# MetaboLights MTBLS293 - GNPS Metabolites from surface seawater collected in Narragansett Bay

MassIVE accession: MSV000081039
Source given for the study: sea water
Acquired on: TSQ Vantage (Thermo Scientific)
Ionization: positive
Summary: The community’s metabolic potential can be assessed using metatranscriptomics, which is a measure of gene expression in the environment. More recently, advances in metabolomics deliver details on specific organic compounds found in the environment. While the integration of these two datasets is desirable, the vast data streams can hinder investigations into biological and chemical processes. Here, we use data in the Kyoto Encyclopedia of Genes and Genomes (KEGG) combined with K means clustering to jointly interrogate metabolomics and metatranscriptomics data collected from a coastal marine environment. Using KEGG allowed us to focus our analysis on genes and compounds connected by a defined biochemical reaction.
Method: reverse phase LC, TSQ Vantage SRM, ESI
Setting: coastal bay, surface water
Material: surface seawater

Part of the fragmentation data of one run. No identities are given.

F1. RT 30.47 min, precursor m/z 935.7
#1 639.6 / 883
#2 640.6 / 999
#3 653.6 / 289
#4 654.4 / 566
#5 679.4 / 278
#6 756.5 / 219
#7 757.6 / 180
#8 800.2 / 276
#9 803.4 / 257
#10 817.6 / 200
#11 868.8 / 163
#12 877.2 / 167
#13 877.7 / 521
#14 879.5 / 169

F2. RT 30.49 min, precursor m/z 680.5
#1 381.6 / 228
#2 428.4 / 283
#3 441.2 / 307
#4 462.9 / 181
#5 535.3 / 329
#6 545.8 / 241
#7 552.2 / 178
#8 595.2 / 236
#9 602.6 / 343
#10 636.3 / 226
#11 651.6 / 580
#12 654.4 / 220
#13 664.2 / 230
#14 665.5 / 999

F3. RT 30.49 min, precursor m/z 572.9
#1 316.9 / 400
#2 317.9 / 168
#3 318.8 / 999
#4 411.1 / 29
#5 436.8 / 55
#6 444.4 / 17
#7 489.0 / 31
#8 491.5 / 18
#9 513.4 / 24
#10 515.1 / 42
#11 515.7 / 17
#12 554.3 / 44
#13 555.1 / 46
#14 572.6 / 89

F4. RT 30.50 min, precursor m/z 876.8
#1 569.3 / 48
#2 577.5 / 269
#3 603.8 / 54
#4 623.3 / 30
#5 641.2 / 49
#6 697.4 / 72
#7 740.7 / 40
#8 757.5 / 132
#9 806.5 / 29
#10 817.4 / 999
#11 824.1 / 66
#12 858.7 / 47
#13 859.4 / 42
#14 876.8 / 338

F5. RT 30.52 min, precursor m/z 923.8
#1 319.3 / 18
#2 430.2 / 16
#3 638.5 / 19
#4 639.5 / 34
#5 640.4 / 66
#6 651.3 / 13
#7 786.4 / 19
#8 787.0 / 27
#9 803.5 / 15
#10 810.7 / 11
#11 863.5 / 140
#12 902.8 / 12
#13 905.6 / 30
#14 923.8 / 999

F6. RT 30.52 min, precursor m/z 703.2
#1 430.0 / 284
#2 430.6 / 103
#3 439.5 / 182
#4 499.0 / 277
#5 566.8 / 999
#6 582.6 / 103
#7 619.2 / 108
#8 634.6 / 309
#9 643.5 / 179
#10 656.4 / 103
#11 659.1 / 136
#12 667.7 / 254
#13 685.2 / 134
#14 703.6 / 467

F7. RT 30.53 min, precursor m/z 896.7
#1 319.1 / 136
#2 359.3 / 8
#3 421.1 / 11
#4 498.8 / 11
#5 556.4 / 8
#6 599.4 / 27
#7 613.4 / 180
#8 639.5 / 258
#9 754.0 / 15
#10 780.4 / 11
#11 834.1 / 7
#12 836.5 / 13
#13 876.5 / 14
#14 896.6 / 999

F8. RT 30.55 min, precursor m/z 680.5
#1 271.4 / 55
#2 422.4 / 60
#3 540.7 / 61
#4 598.6 / 66
#5 599.2 / 74
#6 619.4 / 64
#7 620.5 / 193
#8 621.5 / 89
#9 636.7 / 82
#10 638.8 / 79
#11 644.2 / 67
#12 662.2 / 270
#13 663.2 / 999
#14 663.8 / 128

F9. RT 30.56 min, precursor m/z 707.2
#1 375.1 / 30
#2 393.5 / 34
#3 527.6 / 49
#4 570.9 / 50
#5 590.1 / 35
#6 591.3 / 37
#7 619.4 / 58
#8 643.3 / 42
#9 646.3 / 47
#10 647.5 / 324
#11 663.3 / 999
#12 664.5 / 124
#13 689.4 / 160
#14 707.3 / 38

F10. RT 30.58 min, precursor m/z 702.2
#1 281.0 / 150
#2 297.3 / 114
#3 341.0 / 212
#4 355.0 / 280
#5 370.9 / 144
#6 402.9 / 201
#7 429.0 / 638
#8 445.0 / 999
#9 455.4 / 141
#10 542.4 / 130
#11 633.8 / 141
#12 666.5 / 178
#13 683.5 / 174
#14 702.6 / 465

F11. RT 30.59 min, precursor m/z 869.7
#1 587.3 / 8
#2 613.5 / 33
#3 619.5 / 15
#4 630.9 / 8
#5 685.4 / 10
#6 732.0 / 5
#7 801.6 / 7
#8 809.6 / 31
#9 811.5 / 12
#10 825.4 / 5
#11 833.4 / 8
#12 841.4 / 18
#13 869.7 / 999

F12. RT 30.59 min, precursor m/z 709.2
#1 572.5 / 177
#2 588.1 / 64
#3 607.2 / 241
#4 640.5 / 164
#5 641.6 / 58
#6 648.4 / 68
#7 649.2 / 52
#8 649.9 / 81
#9 662.8 / 114
#10 663.4 / 999
#11 664.3 / 157
#12 664.8 / 103
#13 665.4 / 106
#14 709.6 / 128

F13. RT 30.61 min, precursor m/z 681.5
#1 315.4 / 282
#2 330.4 / 345
#3 391.3 / 191
#4 528.3 / 216
#5 544.9 / 329
#6 577.7 / 235
#7 598.5 / 454
#8 613.1 / 231
#9 620.4 / 686
#10 621.3 / 999
#11 653.3 / 233
#12 663.3 / 982
#13 664.0 / 370
#14 664.5 / 670

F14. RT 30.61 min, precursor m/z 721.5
#1 448.4 / 43
#2 462.2 / 93
#3 467.1 / 81
#4 489.4 / 77
#5 516.9 / 84
#6 537.3 / 45
#7 553.0 / 57
#8 564.9 / 71
#9 601.6 / 131
#10 653.6 / 167
#11 661.5 / 999
#12 662.6 / 51
#13 677.0 / 140
#14 721.7 / 328

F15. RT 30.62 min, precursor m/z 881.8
#1 321.2 / 54
#2 577.5 / 497
#3 599.4 / 999
#4 603.5 / 127
#5 625.5 / 699
#6 626.5 / 100
#7 722.3 / 84
#8 746.5 / 62
#9 749.0 / 91
#10 766.5 / 64
#11 772.3 / 65
#12 814.3 / 52
#13 822.2 / 105
#14 881.7 / 140

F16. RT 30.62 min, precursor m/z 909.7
#1 334.2 / 77
#2 401.1 / 102
#3 531.3 / 77
#4 540.6 / 369
#5 597.5 / 124
#6 613.5 / 548
#7 614.5 / 999
#8 615.5 / 410
#9 627.5 / 77
#10 654.5 / 469
#11 655.3 / 225
#12 774.8 / 102
#13 853.0 / 169
#14 893.4 / 181

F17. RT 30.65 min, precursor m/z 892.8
#1 321.4 / 13
#2 455.1 / 19
#3 574.2 / 15
#4 612.3 / 36
#5 638.1 / 40
#6 663.5 / 90
#7 728.7 / 33
#8 734.6 / 39
#9 756.7 / 25
#10 771.5 / 49
#11 803.8 / 16
#12 824.4 / 21
#13 832.5 / 276
#14 892.4 / 999

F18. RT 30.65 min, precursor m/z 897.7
#1 318.8 / 98
#2 320.4 / 155
#3 321.3 / 263
#4 551.5 / 93
#5 581.1 / 179
#6 599.6 / 138
#7 613.4 / 121
#8 614.6 / 129
#9 615.4 / 309
#10 616.5 / 601
#11 641.4 / 242
#12 642.4 / 999
#13 695.8 / 189
#14 762.9 / 324

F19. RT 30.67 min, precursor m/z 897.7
#1 319.3 / 167
#2 320.1 / 93
#3 321.3 / 108
#4 532.6 / 41
#5 598.3 / 40
#6 599.3 / 56
#7 613.5 / 286
#8 614.5 / 71
#9 615.5 / 350
#10 640.6 / 51
#11 641.5 / 999
#12 642.6 / 143
#13 681.7 / 49
#14 880.4 / 43

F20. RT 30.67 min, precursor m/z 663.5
#1 414.0 / 25
#2 495.2 / 39
#3 496.1 / 36
#4 545.7 / 22
#5 548.6 / 27
#6 551.3 / 175
#7 552.2 / 387
#8 603.2 / 24
#9 605.2 / 47
#10 607.2 / 594
#11 608.3 / 999
#12 608.8 / 22
#13 646.4 / 34
#14 663.2 / 31

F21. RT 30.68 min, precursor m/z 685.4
#1 333.1 / 458
#2 367.2 / 443
#3 372.8 / 369
#4 393.0 / 412
#5 521.4 / 239
#6 550.9 / 370
#7 569.6 / 312
#8 573.2 / 402
#9 601.4 / 241
#10 604.5 / 267
#11 618.5 / 999
#12 643.3 / 710
#13 651.5 / 384
#14 669.2 / 619

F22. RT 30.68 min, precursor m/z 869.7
#1 319.4 / 567
#2 613.5 / 999
#3 614.7 / 276
#4 640.1 / 74
#5 661.6 / 48
#6 665.9 / 51
#7 687.6 / 98
#8 750.3 / 79
#9 762.5 / 131
#10 764.4 / 80
#11 809.0 / 68
#12 810.6 / 50
#13 853.1 / 64
#14 869.6 / 158

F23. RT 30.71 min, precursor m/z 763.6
#1 393.4 / 999
#2 471.2 / 187
#3 509.6 / 376
#4 596.6 / 191
#5 626.6 / 154
#6 643.6 / 267
#7 647.8 / 233
#8 655.7 / 181
#9 656.9 / 346
#10 675.5 / 174
#11 694.8 / 209
#12 703.3 / 691
#13 704.8 / 181
#14 763.4 / 638

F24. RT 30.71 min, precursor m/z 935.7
#1 637.5 / 18
#2 638.4 / 6
#3 639.5 / 10
#4 751.6 / 7
#5 815.4 / 10
#6 832.6 / 11
#7 874.8 / 83
#8 875.5 / 119
#9 893.2 / 8
#10 898.6 / 12
#11 901.0 / 5
#12 935.6 / 999

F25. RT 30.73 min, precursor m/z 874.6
#1 497.3 / 146
#2 552.0 / 45
#3 591.6 / 161
#4 616.6 / 170
#5 617.6 / 158
#6 654.8 / 55
#7 679.7 / 79
#8 718.3 / 147
#9 755.6 / 45
#10 767.9 / 50
#11 783.5 / 48
#12 799.7 / 55
#13 855.6 / 58
#14 874.5 / 999

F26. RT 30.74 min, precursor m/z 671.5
#1 203.5 / 165
#2 319.3 / 567
#3 333.5 / 213
#4 375.2 / 753
#5 389.4 / 287
#6 393.5 / 417
#7 515.6 / 220
#8 534.8 / 267
#9 563.2 / 171
#10 590.3 / 233
#11 602.6 / 372
#12 612.7 / 586
#13 613.6 / 344
#14 671.3 / 999

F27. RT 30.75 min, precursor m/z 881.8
#1 499.2 / 114
#2 578.5 / 202
#3 599.6 / 666
#4 600.5 / 999
#5 603.3 / 137
#6 604.3 / 123
#7 612.9 / 113
#8 625.5 / 392
#9 626.5 / 676
#10 627.6 / 131
#11 747.6 / 270
#12 756.9 / 126
#13 814.3 / 174
#14 865.8 / 133

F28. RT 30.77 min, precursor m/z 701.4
#1 430.9 / 58
#2 443.6 / 81
#3 451.2 / 76
#4 498.3 / 60
#5 532.0 / 56
#6 547.3 / 119
#7 565.4 / 51
#8 586.1 / 57
#9 617.5 / 61
#10 641.7 / 72
#11 655.7 / 75
#12 657.5 / 169
#13 683.3 / 104
#14 701.5 / 999

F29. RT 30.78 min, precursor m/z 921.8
#1 319.4 / 19
#2 469.4 / 18
#3 529.5 / 17
#4 625.6 / 10
#5 638.3 / 13
#6 639.6 / 56
#7 686.1 / 12
#8 752.9 / 15
#9 801.5 / 21
#10 805.7 / 9
#11 861.3 / 150
#12 874.7 / 10
#13 903.3 / 11
#14 921.7 / 999

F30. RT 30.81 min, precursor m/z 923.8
#1 319.4 / 300
#2 321.4 / 163
#3 342.0 / 72
#4 627.6 / 96
#5 639.6 / 614
#6 641.4 / 999
#7 642.7 / 53
#8 643.5 / 215
#9 667.6 / 67
#10 787.4 / 188
#11 823.8 / 107
#12 877.9 / 69
#13 906.2 / 68
#14 924.1 / 236

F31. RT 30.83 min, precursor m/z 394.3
#1 134.2 / 40
#2 175.2 / 33
#3 281.1 / 154
#4 282.0 / 215
#5 294.9 / 47
#6 296.6 / 58
#7 310.4 / 65
#8 312.3 / 96
#9 334.3 / 33
#10 351.1 / 29
#11 352.2 / 32
#12 366.4 / 90
#13 376.2 / 124
#14 394.3 / 999

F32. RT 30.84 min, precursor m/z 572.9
#1 316.9 / 299
#2 317.9 / 290
#3 318.9 / 999
#4 353.2 / 16
#5 357.8 / 30
#6 358.9 / 19
#7 436.7 / 89
#8 467.5 / 18
#9 504.5 / 43
#10 513.7 / 50
#11 532.1 / 22
#12 542.6 / 26
#13 554.6 / 17
#14 555.4 / 57

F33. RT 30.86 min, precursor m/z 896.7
#1 319.2 / 103
#2 493.1 / 8
#3 508.4 / 18
#4 583.7 / 10
#5 613.4 / 197
#6 615.6 / 11
#7 624.8 / 16
#8 639.5 / 352
#9 653.7 / 8
#10 668.3 / 7
#11 675.1 / 14
#12 692.6 / 8
#13 838.2 / 9
#14 896.6 / 999

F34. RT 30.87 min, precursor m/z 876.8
#1 577.4 / 227
#2 578.2 / 165
#3 603.7 / 117
#4 604.6 / 126
#5 613.1 / 68
#6 743.4 / 68
#7 757.6 / 209
#8 793.5 / 69
#9 817.6 / 999
#10 824.3 / 79
#11 841.5 / 108
#12 847.5 / 67
#13 859.7 / 88
#14 876.8 / 640

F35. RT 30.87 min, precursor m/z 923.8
#1 319.3 / 122
#2 320.4 / 103
#3 322.0 / 108
#4 419.3 / 97
#5 470.4 / 90
#6 629.4 / 148
#7 639.6 / 303
#8 640.5 / 447
#9 641.6 / 316
#10 642.5 / 999
#11 650.9 / 147
#12 782.7 / 173
#13 865.6 / 158
#14 892.8 / 136

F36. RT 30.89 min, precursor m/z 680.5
#1 315.3 / 229
#2 402.6 / 201
#3 468.8 / 202
#4 513.5 / 254
#5 524.2 / 192
#6 549.1 / 177
#7 560.4 / 195
#8 620.2 / 284
#9 621.3 / 647
#10 622.2 / 335
#11 651.8 / 256
#12 662.0 / 403
#13 662.5 / 512
#14 663.2 / 999

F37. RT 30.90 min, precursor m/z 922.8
#1 319.2 / 96
#2 625.5 / 31
#3 637.4 / 40
#4 639.5 / 331
#5 640.5 / 79
#6 650.7 / 47
#7 702.9 / 19
#8 718.4 / 55
#9 786.5 / 28
#10 801.6 / 30
#11 802.6 / 116
#12 859.1 / 19
#13 862.7 / 148
#14 922.7 / 999

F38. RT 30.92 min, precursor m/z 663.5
#1 293.0 / 70
#2 368.4 / 27
#3 495.2 / 80
#4 517.3 / 26
#5 543.6 / 37
#6 547.4 / 29
#7 551.3 / 511
#8 594.6 / 30
#9 595.2 / 31
#10 603.2 / 81
#11 607.1 / 999
#12 607.7 / 53
#13 644.2 / 33
#14 645.3 / 73

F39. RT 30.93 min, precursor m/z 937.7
#1 330.1 / 64
#2 469.6 / 84
#3 639.5 / 215
#4 640.6 / 62
#5 641.6 / 999
#6 653.6 / 135
#7 655.6 / 742
#8 701.6 / 55
#9 806.5 / 63
#10 827.6 / 76
#11 869.6 / 74
#12 878.0 / 66
#13 880.1 / 138
#14 938.0 / 563

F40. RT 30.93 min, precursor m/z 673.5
#1 319.2 / 999
#2 326.2 / 167
#3 375.3 / 848
#4 397.0 / 141
#5 535.8 / 128
#6 537.1 / 174
#7 553.3 / 162
#8 591.2 / 210
#9 604.3 / 148
#10 613.4 / 170
#11 616.6 / 192
#12 655.3 / 149
#13 656.1 / 197
#14 673.9 / 410

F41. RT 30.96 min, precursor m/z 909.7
#1 539.6 / 200
#2 597.4 / 98
#3 598.5 / 52
#4 606.7 / 103
#5 613.4 / 322
#6 614.5 / 999
#7 615.3 / 116
#8 640.4 / 53
#9 653.2 / 225
#10 654.4 / 440
#11 655.6 / 397
#12 656.7 / 52
#13 774.6 / 49
#14 834.3 / 56

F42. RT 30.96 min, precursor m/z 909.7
#1 484.2 / 63
#2 539.1 / 105
#3 597.4 / 185
#4 613.5 / 999
#5 614.2 / 83
#6 614.8 / 104
#7 625.7 / 72
#8 627.6 / 153
#9 639.4 / 66
#10 653.4 / 734
#11 654.7 / 89
#12 842.0 / 86
#13 868.2 / 67
#14 892.5 / 128

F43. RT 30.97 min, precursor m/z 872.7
#1 321.2 / 12
#2 322.3 / 17
#3 552.2 / 14
#4 614.5 / 28
#5 615.6 / 223
#6 616.5 / 15
#7 618.0 / 24
#8 685.6 / 13
#9 736.5 / 21
#10 746.8 / 12
#11 756.1 / 17
#12 826.7 / 18
#13 842.3 / 19
#14 872.7 / 999

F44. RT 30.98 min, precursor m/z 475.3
#1 392.4 / 19
#2 393.1 / 11
#3 394.3 / 48
#4 399.1 / 13
#5 406.5 / 19
#6 409.2 / 14
#7 414.4 / 57
#8 415.4 / 31
#9 419.4 / 11
#10 431.4 / 23
#11 432.4 / 35
#12 433.3 / 31
#13 457.3 / 114
#14 475.3 / 999

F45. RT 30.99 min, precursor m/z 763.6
#1 420.0 / 413
#2 549.8 / 436
#3 590.5 / 347
#4 598.0 / 476
#5 601.0 / 791
#6 602.9 / 759
#7 604.8 / 541
#8 652.6 / 325
#9 655.1 / 677
#10 656.1 / 413
#11 657.9 / 564
#12 704.3 / 898
#13 705.1 / 999
#14 746.6 / 494

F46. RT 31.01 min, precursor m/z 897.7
#1 319.2 / 281
#2 320.3 / 112
#3 321.3 / 226
#4 599.6 / 119
#5 600.6 / 70
#6 613.6 / 172
#7 614.5 / 212
#8 615.4 / 528
#9 616.5 / 50
#10 640.4 / 144
#11 641.5 / 999
#12 642.4 / 126
#13 695.0 / 44
#14 880.4 / 55

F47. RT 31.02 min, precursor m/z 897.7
#1 319.2 / 143
#2 321.0 / 252
#3 578.2 / 136
#4 613.6 / 262
#5 615.3 / 170
#6 616.4 / 151
#7 641.4 / 848
#8 642.4 / 999
#9 643.7 / 208
#10 695.0 / 127
#11 761.6 / 76
#12 762.5 / 103
#13 842.7 / 76
#14 881.3 / 181

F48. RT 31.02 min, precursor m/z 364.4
#1 182.0 / 145
#2 224.3 / 158
#3 228.0 / 288
#4 238.1 / 167
#5 247.4 / 153
#6 264.2 / 198
#7 282.3 / 999
#8 294.4 / 159
#9 308.4 / 126
#10 319.5 / 126
#11 337.2 / 171
#12 346.1 / 118
#13 347.3 / 132
#14 364.2 / 911

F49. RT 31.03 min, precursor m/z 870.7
#1 319.3 / 100
#2 320.4 / 27
#3 322.4 / 17
#4 558.2 / 19
#5 598.6 / 47
#6 613.5 / 346
#7 614.7 / 36
#8 620.4 / 27
#9 754.5 / 17
#10 785.6 / 20
#11 789.8 / 15
#12 812.4 / 56
#13 816.2 / 17
#14 870.7 / 999

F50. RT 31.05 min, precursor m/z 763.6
#1 343.2 / 173
#2 393.4 / 979
#3 480.3 / 137
#4 491.1 / 134
#5 600.2 / 177
#6 602.4 / 223
#7 604.6 / 287
#8 626.6 / 222
#9 644.6 / 160
#10 654.6 / 116
#11 657.3 / 225
#12 703.4 / 999
#13 717.2 / 316
#14 763.7 / 150

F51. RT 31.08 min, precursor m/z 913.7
#1 334.8 / 27
#2 613.6 / 27
#3 614.4 / 167
#4 615.4 / 36
#5 616.4 / 161
#6 617.3 / 24
#7 630.4 / 36
#8 655.5 / 99
#9 656.5 / 304
#10 708.9 / 26
#11 797.7 / 28
#12 866.8 / 29
#13 913.5 / 999
#14 914.1 / 161

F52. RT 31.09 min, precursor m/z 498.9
#1 227.0 / 120
#2 332.2 / 71
#3 336.4 / 111
#4 362.2 / 73
#5 362.8 / 739
#6 365.1 / 177
#7 413.2 / 65
#8 416.1 / 83
#9 430.9 / 999
#10 438.0 / 72
#11 441.3 / 63
#12 453.3 / 70
#13 467.4 / 80
#14 480.1 / 128

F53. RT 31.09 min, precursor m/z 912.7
#1 319.5 / 28
#2 413.1 / 16
#3 599.5 / 33
#4 613.5 / 244
#5 614.4 / 42
#6 615.5 / 148
#7 627.5 / 25
#8 629.2 / 30
#9 655.5 / 297
#10 656.6 / 41
#11 738.4 / 18
#12 852.5 / 16
#13 893.7 / 26
#14 912.6 / 999

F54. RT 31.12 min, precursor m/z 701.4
#1 267.0 / 167
#2 374.4 / 139
#3 454.1 / 116
#4 475.2 / 93
#5 508.2 / 183
#6 531.3 / 133
#7 539.5 / 113
#8 564.7 / 116
#9 574.8 / 102
#10 632.7 / 270
#11 671.6 / 182
#12 672.5 / 121
#13 683.5 / 265
#14 701.5 / 999

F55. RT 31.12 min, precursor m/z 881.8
#1 313.1 / 70
#2 509.5 / 178
#3 578.8 / 74
#4 599.7 / 231
#5 600.5 / 617
#6 603.4 / 182
#7 604.8 / 80
#8 613.5 / 95
#9 625.5 / 245
#10 626.5 / 999
#11 627.2 / 140
#12 658.6 / 70
#13 746.9 / 195
#14 865.4 / 89

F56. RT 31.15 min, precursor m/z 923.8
#1 319.2 / 87
#2 321.4 / 185
#3 613.4 / 107
#4 625.6 / 55
#5 627.5 / 130
#6 628.9 / 70
#7 639.5 / 700
#8 640.5 / 189
#9 641.5 / 999
#10 667.3 / 58
#11 808.3 / 57
#12 864.4 / 109
#13 884.4 / 63
#14 924.0 / 142

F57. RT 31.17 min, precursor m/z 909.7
#1 539.6 / 9
#2 597.7 / 12
#3 603.6 / 8
#4 613.4 / 102
#5 627.5 / 14
#6 653.4 / 105
#7 685.6 / 18
#8 772.8 / 8
#9 789.2 / 39
#10 791.5 / 9
#11 793.0 / 15
#12 840.7 / 8
#13 849.5 / 59
#14 909.7 / 999

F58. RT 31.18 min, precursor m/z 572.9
#1 252.9 / 19
#2 316.9 / 363
#3 317.9 / 164
#4 318.9 / 999
#5 436.7 / 46
#6 473.3 / 36
#7 487.9 / 20
#8 490.5 / 35
#9 503.2 / 25
#10 504.7 / 19
#11 528.5 / 24
#12 536.5 / 45
#13 554.4 / 44
#14 555.3 / 44

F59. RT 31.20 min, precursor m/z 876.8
#1 577.5 / 457
#2 578.0 / 99
#3 589.4 / 74
#4 603.5 / 461
#5 621.2 / 81
#6 622.0 / 103
#7 639.2 / 83
#8 689.1 / 75
#9 735.8 / 63
#10 757.5 / 93
#11 790.9 / 78
#12 817.5 / 999
#13 859.7 / 88
#14 860.5 / 91

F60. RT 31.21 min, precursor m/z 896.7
#1 319.2 / 137
#2 535.9 / 18
#3 557.4 / 8
#4 599.4 / 31
#5 613.5 / 130
#6 614.8 / 8
#7 639.4 / 228
#8 692.6 / 10
#9 736.5 / 15
#10 760.6 / 9
#11 776.4 / 13
#12 778.3 / 8
#13 836.5 / 16
#14 896.6 / 999
